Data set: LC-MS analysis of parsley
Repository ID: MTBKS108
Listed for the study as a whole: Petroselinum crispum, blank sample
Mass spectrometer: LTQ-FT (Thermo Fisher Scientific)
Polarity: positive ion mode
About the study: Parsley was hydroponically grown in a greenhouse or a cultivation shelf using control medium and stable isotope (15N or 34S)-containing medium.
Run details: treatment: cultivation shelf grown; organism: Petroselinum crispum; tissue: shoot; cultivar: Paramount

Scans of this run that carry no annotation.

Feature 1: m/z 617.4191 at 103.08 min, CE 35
strong (>30%): 599.4645 600.5888
medium (5-30%): 221.1436 287.2927 299.2602 391.2968 431.3694 432.4902 525.3687 526.5325 557.4880 559.5641 581.4837
weak (<5%): 235.1411 315.2161 327.3658 352.2125 377.4526 445.3402 529.4814 560.6733 571.6099

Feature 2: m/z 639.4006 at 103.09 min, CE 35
strong (>30%): 581.4480
medium (5-30%): 475.4303 489.4008 533.4516 547.5087 621.3753
weak (<5%): 441.4257

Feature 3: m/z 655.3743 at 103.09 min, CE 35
strong (>30%): 597.3650
medium (5-30%): 491.3805 549.4088 563.4552 623.3428 636.4349 637.4357
weak (<5%): 457.4416 605.1494 619.4943 627.3159

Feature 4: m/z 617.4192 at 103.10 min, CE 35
strong (>30%): 599.4826 600.5331
medium (5-30%): 221.2511 287.2645 299.3356 313.2464 391.3903 431.3886 525.4836 543.4100 559.4974 560.4312 581.6121
weak (<5%): 233.1503 300.2729 301.3229 351.3498 365.4077 375.3756 387.3135 526.5057 561.4066

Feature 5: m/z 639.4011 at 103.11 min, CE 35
strong (>30%): 581.4877
medium (5-30%): 475.4691 489.4136 533.5020 547.5333 621.4974
weak (<5%): 441.3915

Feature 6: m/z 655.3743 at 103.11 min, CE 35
strong (>30%): 563.3466 597.4188
medium (5-30%): 549.4247 623.5193 636.4866 637.6082
weak (<5%): 351.2521 457.4152 491.4471 567.0435 605.4606

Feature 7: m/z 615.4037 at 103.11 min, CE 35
strong (>30%): 523.4736 597.4810
medium (5-30%): 221.1014 233.1149 237.1488 249.2478 299.3601 363.3401 387.2690 389.3181 407.3965 411.3747 429.4335 505.4557 509.4562 541.4678 557.5838 579.4306 596.7266
weak (<5%): 209.1408 311.3487 377.1718

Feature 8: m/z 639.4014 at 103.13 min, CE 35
strong (>30%): 581.4688
medium (5-30%): 489.3274 533.4820 547.5119 621.4300
weak (<5%): 441.3318 475.4839

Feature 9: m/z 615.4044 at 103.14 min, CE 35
strong (>30%): 523.3950 597.4278
medium (5-30%): 221.0836 237.2273 247.0320 287.2049 363.2740 387.3467 389.4540 407.4034 429.2802 435.4784 505.4456 509.4536 541.4621 557.4153 579.5181
weak (<5%): 209.1149 273.1711 275.2890 411.5068 453.4052

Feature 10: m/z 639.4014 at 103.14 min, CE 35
strong (>30%): 581.4876 582.4560
medium (5-30%): 475.3941 489.3702 533.4205 547.4643 548.4417
weak (<5%): 441.3479 534.5479 621.6646

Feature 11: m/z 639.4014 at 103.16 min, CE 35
strong (>30%): 581.4670 582.4872
medium (5-30%): 489.3218 533.4052 534.4091 547.4016 548.5521
weak (<5%): 441.4055 475.3796 621.4031

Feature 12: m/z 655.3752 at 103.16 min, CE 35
strong (>30%): 549.3527 563.4262 597.3752 598.3358
medium (5-30%): 550.4105 564.3738 637.4141
weak (<5%): 351.3481 457.4731 505.4071 638.1894

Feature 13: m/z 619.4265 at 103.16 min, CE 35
strong (>30%): 600.4951 601.5947
medium (5-30%): 221.1450 222.1239 391.8306 392.4567 432.3723 525.5720 526.5773 544.5408 560.4689 561.4235 582.5359
weak (<5%): 301.1962 313.3032 327.3341 351.4207 365.7693 437.4639 545.5734 559.4877 564.7482

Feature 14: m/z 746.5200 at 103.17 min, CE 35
strong (>30%): 470.4476 480.3430 521.3242 538.6074 546.5359 581.4222 618.4761 632.2227 646.1206 673.2261 683.6133 685.8973 688.6017 701.5790 702.3690 717.7469 727.8637 728.7808
medium (5-30%): 283.3493 325.2068 687.4028 704.0751

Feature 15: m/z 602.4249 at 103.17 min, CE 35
strong (>30%): 221.1929 222.1315 223.0876 421.4498 583.5196 584.5679
medium (5-30%): 181.0532 183.0427 207.1185 300.3097 301.2162 376.3477 392.3828 393.4089 415.3356 420.3857 422.4060 433.3757 434.5186 501.5162 544.5541 565.9512

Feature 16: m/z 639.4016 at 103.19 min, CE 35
strong (>30%): 581.4638 582.4885
medium (5-30%): 441.3749 475.3307 489.3939 533.4384 547.3969 548.4918
weak (<5%): 534.4484

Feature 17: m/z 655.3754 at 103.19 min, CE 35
strong (>30%): 549.3853 563.4098 597.4033 598.4335
medium (5-30%): 550.5132 564.3959 637.5275
weak (<5%): 457.4291 491.1308 505.3543

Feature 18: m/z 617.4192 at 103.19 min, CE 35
strong (>30%): 600.4870 601.4927
medium (5-30%): 221.1578 222.2315 223.2431 299.2474 392.3706 432.3754 525.4298 526.5182 544.4814 560.3967 561.4820 582.5198
weak (<5%): 287.2650 288.2543 300.1516 301.2956 412.9608 420.3929 433.4916 543.4965

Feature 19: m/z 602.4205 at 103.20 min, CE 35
strong (>30%): 221.2384 421.3273 545.4370 583.5093 584.5526
medium (5-30%): 222.1545 223.1993 247.1392 389.4030 392.3524 393.3716 403.4471 415.4228 419.5065 420.3348 432.3555 433.4463 501.4576 509.6557 543.4341 544.4186 565.5283

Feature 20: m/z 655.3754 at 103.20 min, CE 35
strong (>30%): 550.4018 564.4144 598.4737 599.4429
medium (5-30%): 549.4998 551.4271 563.5084 565.3962 597.8386
weak (<5%): 492.3852 506.3762 536.4266 611.4669 625.3528 638.4305 639.3618

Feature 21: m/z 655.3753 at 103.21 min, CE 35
strong (>30%): 549.3351 563.3798 597.3820 598.5169
medium (5-30%): 550.4213 564.4775 637.5269
weak (<5%): 491.3818 505.4336

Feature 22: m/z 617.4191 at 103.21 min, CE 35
strong (>30%): 600.4489
medium (5-30%): 209.0335 221.1396 222.1706 301.3371 391.3674 392.1555 414.2772 431.4534 432.3761 526.4269 560.5676 582.5585 601.5613
weak (<5%): 223.2326 273.2043 287.2383 300.2246 377.2587 420.4253 525.3270 544.4709

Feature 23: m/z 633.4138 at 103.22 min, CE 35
strong (>30%): 437.3953 614.4523 615.5692
medium (5-30%): 203.2175 237.1405 247.0401 253.2006 267.2277 315.0261 338.1425 375.3088 386.7455 392.3986 405.3389 407.6690 443.3514 533.5967 561.4946 575.5651 589.3839 603.9347 618.7044

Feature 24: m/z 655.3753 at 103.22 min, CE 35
strong (>30%): 598.3943 599.4088
medium (5-30%): 550.3295 551.4467 563.4187 564.3853 565.4548 597.3409 639.5064
weak (<5%): 549.3607 638.5441

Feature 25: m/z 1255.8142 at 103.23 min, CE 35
strong (>30%): 1091.8796 1092.8403
medium (5-30%): 515.5045 521.6449 602.2463 629.5059 660.9237 767.5891 860.6279 911.4042 970.2898 1068.1226 1073.9530 1152.0538 1155.7129 1160.6169 1172.8135 1220.0425 1225.5474 1238.2969
weak (<5%): 1039.8647 1136.7111

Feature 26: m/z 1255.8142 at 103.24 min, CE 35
strong (>30%): 1091.2854 1091.9124 1236.9316
medium (5-30%): 626.3325 713.4589 767.5464 811.1254 823.7289 864.5663 945.0002 956.6829 1024.2786 1065.9844 1142.9988 1153.6945 1181.1106 1195.1782 1195.8247 1196.9590
weak (<5%): 559.3464 812.9116 1136.7810

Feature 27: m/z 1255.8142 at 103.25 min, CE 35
strong (>30%): 927.7532 1091.8500 1093.0811 1168.3217 1206.9430
medium (5-30%): 455.5038 477.4692 645.5154 674.5391 884.1831 910.2690 929.1732 955.6628 974.1139 996.3329 1006.2305 1048.9141 1098.5017 1108.0856 1172.2327 1178.9425 1193.2219

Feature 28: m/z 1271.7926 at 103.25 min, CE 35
strong (>30%): 591.4497 646.3625 687.6727 769.5550 898.6012 958.5198 1094.8694 1107.5153 1208.3818 1213.8091 1224.9722 1254.1193
medium (5-30%): 628.3530 1043.7504 1108.2849 1115.8849 1140.8038

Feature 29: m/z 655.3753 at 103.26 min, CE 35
strong (>30%): 564.4026 598.3959 599.4290
medium (5-30%): 506.4149 549.3600 550.3470 551.4080 563.4973 565.4377 597.3481
weak (<5%): 638.6015

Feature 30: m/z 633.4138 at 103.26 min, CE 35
strong (>30%): 614.4021 615.5804
medium (5-30%): 209.2501 221.2270 237.1379 249.0544 263.3029 300.1743 377.3740 391.3690 401.4653 425.2910 428.3914 431.2144 437.3686 523.2482 540.4442 541.4754 553.4459 575.0632 587.4622 597.5498

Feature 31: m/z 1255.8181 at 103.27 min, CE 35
strong (>30%): 808.7903 927.6771 1091.8289 1197.9343 1211.6792
medium (5-30%): 603.5972 681.5123 768.0955 783.4296 847.8856 944.2759 985.4949 990.4509 997.3569 1000.8591 1083.6416 1109.4646 1139.0950 1167.9937 1196.6445 1217.0122 1236.8478

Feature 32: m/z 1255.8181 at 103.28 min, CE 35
strong (>30%): 1092.8949
medium (5-30%): 627.4585 639.6251 659.5342 742.6772 768.7808 824.8736 838.4937 892.0355 929.0220 974.9165 998.3700 1035.7053 1091.6665 1151.8884 1154.7448 1157.0288 1198.4222 1238.4545
weak (<5%): 409.3956 445.2501 699.7932

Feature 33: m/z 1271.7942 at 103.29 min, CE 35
strong (>30%): 885.8484 959.0487
medium (5-30%): 650.8611 774.6246 799.4153 800.1979 886.6882 893.6781 972.9080 995.3628 1063.7999 1106.6366 1107.6985

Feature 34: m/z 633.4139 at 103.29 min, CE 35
strong (>30%): 614.3638 615.4008
medium (5-30%): 236.1364 251.2235 282.9958 302.2940 303.1346 304.3639 337.2259 423.3025 433.2985 437.2792 458.2857 467.5396 499.6625 505.1406 535.9082 541.4380 570.4144 574.3365 587.5078 596.3895

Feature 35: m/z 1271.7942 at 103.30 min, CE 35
strong (>30%): 445.8008 613.5449 640.5326 699.4376 736.4692 911.8899 942.7794 973.1960 988.2688 1008.9681 1108.8406 1211.6414
medium (5-30%): 1066.4037 1107.8098 1164.2501 1180.0740 1217.0103 1227.9703 1254.1379

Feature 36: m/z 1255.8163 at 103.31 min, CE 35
strong (>30%): 699.4197 1002.1119 1091.9634
medium (5-30%): 409.2502 565.4457 606.3828 659.0980 767.7267 801.3615 902.3280 927.5698 1117.8463 1197.8932 1210.7065 1237.2793 1238.3293

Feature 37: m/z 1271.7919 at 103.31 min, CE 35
strong (>30%): 627.5010 890.6556 1009.7421 1178.9133 1225.3447 1253.1953
medium (5-30%): 754.5796 842.4738 851.3047 887.2773 983.2035 1014.8210 1049.9255 1107.5403 1163.7977 1166.1427 1198.7056 1254.7886

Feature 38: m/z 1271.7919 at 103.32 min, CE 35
strong (>30%): 645.9680 729.6367 1108.7284 1195.2080
medium (5-30%): 519.3690 557.5033 654.3579 723.1750 749.7097 771.7605 783.5423 929.7683 944.9344 979.2080 988.0582 997.7566 1076.6729 1121.8364 1236.9880 1255.2920

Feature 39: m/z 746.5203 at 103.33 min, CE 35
strong (>30%): 536.3255 557.3214 614.1091 666.0834 685.6666 688.6191 727.5567 728.8300
medium (5-30%): 225.2032 251.3032 481.8058 493.7484 504.3810 521.3713 583.6581 589.3886 643.7984 645.6880 672.1000 687.3557 704.4335 713.8900

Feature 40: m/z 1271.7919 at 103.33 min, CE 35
strong (>30%): 620.6161 829.9769 861.7810 894.9340 943.6759 972.8373 978.7753 993.2756 998.7648 1113.3466 1205.6980 1212.7247 1214.6030 1226.0686 1227.4282 1254.6172 1255.2761
medium (5-30%): 945.0830 1085.0200 1130.8573 1173.6003

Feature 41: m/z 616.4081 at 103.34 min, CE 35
strong (>30%): 523.3948 597.4617
medium (5-30%): 207.1589 221.1480 389.3621 407.3418 429.4812 505.3958 509.4799 524.5176 541.4101 557.3588 579.4910 598.5031
weak (<5%): 287.2552 299.2135 363.3399 364.2442 377.3312 387.3688 411.4023 417.4462

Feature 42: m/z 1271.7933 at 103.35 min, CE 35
strong (>30%): 667.6393 846.0402 966.8286 1108.7419 1200.2917 1208.4648 1226.7598 1254.0381
medium (5-30%): 615.5951 904.5483 924.6738 952.0028 1018.2864 1147.6833 1152.2417 1167.1521 1222.6409 1236.1523 1240.3052

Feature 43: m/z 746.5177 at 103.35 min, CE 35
strong (>30%): 379.3279 510.6215 514.4978 579.4713 582.6957 683.8394 685.5099 699.8724 702.4950 718.6407 728.0502 728.7513
medium (5-30%): 393.4460 424.4245 503.3788 517.4754 595.5256 621.7917 675.4799 684.7557 689.6495 714.5397

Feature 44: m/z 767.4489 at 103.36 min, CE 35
strong (>30%): 545.2977 547.6541 603.6075 606.8893 749.6663
medium (5-30%): 273.1382 327.3241 357.2468 360.1805 457.3362 485.4390 488.3547 514.4588 539.3871 565.6651 588.5841 594.4290 620.3798 639.6241 731.9086 733.4222 748.8007

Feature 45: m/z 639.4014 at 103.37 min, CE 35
strong (>30%): 582.5235
medium (5-30%): 490.5056 534.4515 547.5897 548.4543 581.6132 583.5990
weak (<5%): 442.2776 476.3973

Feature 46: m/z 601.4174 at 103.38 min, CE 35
strong (>30%): 221.0894 222.1652 508.4344 582.4601 583.5583
medium (5-30%): 195.0348 223.2068 251.2291 276.1581 287.1490 300.2116 365.2913 366.3679 388.4033 391.1924 392.3382 419.4213 420.4385 432.4396 509.4579 544.3696 564.3411

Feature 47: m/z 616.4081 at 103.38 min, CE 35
strong (>30%): 523.4107 524.4714 597.4634 598.5054
medium (5-30%): 207.0675 209.0964 221.1866 233.2489 237.0786 287.3589 299.2640 389.4009 390.3738 407.2239 417.3369 429.4656 505.4612 509.3760 541.4955 557.4793 558.4106 579.4973

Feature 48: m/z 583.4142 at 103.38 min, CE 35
strong (>30%): 565.5656
medium (5-30%): 221.2162 277.2794 279.1506 319.0571 375.2797 403.4340 491.5289 509.4493 547.6071 564.6569
weak (<5%): 223.2537 247.2107 261.2806 263.0498 347.3362 349.3301 357.3538 414.6553 524.4433 525.4726 537.4086

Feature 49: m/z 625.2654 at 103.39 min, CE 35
strong (>30%): 521.3386 537.8068 538.4666 565.3577 566.4646 581.3326 607.3748
medium (5-30%): 532.6079 606.6590
weak (<5%): 503.3528 547.5673 567.5486 597.1870

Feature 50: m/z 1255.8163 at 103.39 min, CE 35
strong (>30%): 585.9260 615.4967 623.1271 633.2533 637.5085 639.5924 640.9214 661.9010 824.6677 877.8282 886.9323 887.7043 1079.9182 1092.7830 1093.7710 1098.1720 1221.9036 1239.1848
medium (5-30%): 603.5890 1054.0542 1195.7571 1210.8362

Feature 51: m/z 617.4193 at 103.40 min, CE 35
strong (>30%): 523.6590 524.4410 598.4802 599.4979
medium (5-30%): 209.0226 221.1425 222.1934 235.2048 287.2371 313.3623 364.3753 390.2588 391.3809 431.5035 506.4218 510.5099 525.4509 542.5236 558.5994 559.5137 580.6359 581.4849

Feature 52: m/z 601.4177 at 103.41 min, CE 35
strong (>30%): 221.0979 508.4532 582.5260
medium (5-30%): 209.1902 222.1146 223.1874 251.2011 287.2559 299.1487 300.2784 366.2873 377.2773 378.3866 392.3671 419.3654 420.3370 432.4296 507.5273 509.4048 544.5330 564.5245 583.5186

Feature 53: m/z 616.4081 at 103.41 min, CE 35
strong (>30%): 523.3940 524.4928 597.5057
medium (5-30%): 221.0532 286.2821 287.2275 289.1940 387.3754 389.3427 407.3421 429.3607 505.4158 509.3758 557.4844 558.4998 579.5345 598.5643
weak (<5%): 207.0743 285.1282 299.2328 351.2744 541.4824

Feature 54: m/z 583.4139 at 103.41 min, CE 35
strong (>30%): 565.5090
medium (5-30%): 221.1637 235.2242 277.2850 283.2246 287.2713 319.2568 357.3082 375.3551 403.3699 491.5374 509.4397 527.4140 547.6299 564.6246
weak (<5%): 197.2294 203.0722 207.1611 273.3399 347.2829 352.3694 490.5909

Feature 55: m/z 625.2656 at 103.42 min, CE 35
strong (>30%): 538.3848 565.3535 581.4372 607.2503
medium (5-30%): 521.3582 537.5762 566.4463
weak (<5%): 547.2776 567.4970

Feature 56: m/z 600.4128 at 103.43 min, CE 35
strong (>30%): 221.1391 507.3845 581.4995
medium (5-30%): 181.0886 195.1793 207.1883 209.0608 223.2031 233.0812 273.1218 287.2928 299.2015 377.3083 387.2781 391.2720 419.2713 431.3169 441.4131 508.4513 543.4542 563.5897 582.4608

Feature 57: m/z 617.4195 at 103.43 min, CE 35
strong (>30%): 221.1407 524.4315 598.5126 599.5417
medium (5-30%): 207.0824 209.1300 222.1155 273.3232 286.3224 287.2457 313.3501 390.3917 391.2870 431.4325 506.4099 523.4406 525.3604 542.6042 558.3351 559.5056 580.5402 581.5657

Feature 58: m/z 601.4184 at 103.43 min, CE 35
strong (>30%): 221.0800 508.4915 582.4734
medium (5-30%): 222.1634 223.1720 233.1784 300.3206 312.3174 364.3287 365.2427 377.4621 378.4166 388.3008 391.3310 392.2651 419.3909 420.3941 507.5779 509.4109 544.4614 564.5085 583.5692

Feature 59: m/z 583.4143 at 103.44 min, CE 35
strong (>30%): 565.5930
medium (5-30%): 221.2049 277.2902 287.2609 319.1012 375.3073 403.4520 491.4629 509.3535 527.3716 547.5626 564.7079
weak (<5%): 209.1494 233.1119 247.1604 329.2382 361.4161 385.3684 437.4324 473.3112 476.4413 523.5473

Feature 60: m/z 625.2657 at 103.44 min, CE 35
strong (>30%): 538.3716 565.3749 581.3643 607.3789
medium (5-30%): 521.3577 537.5866 566.4156 606.5054
weak (<5%): 547.3749
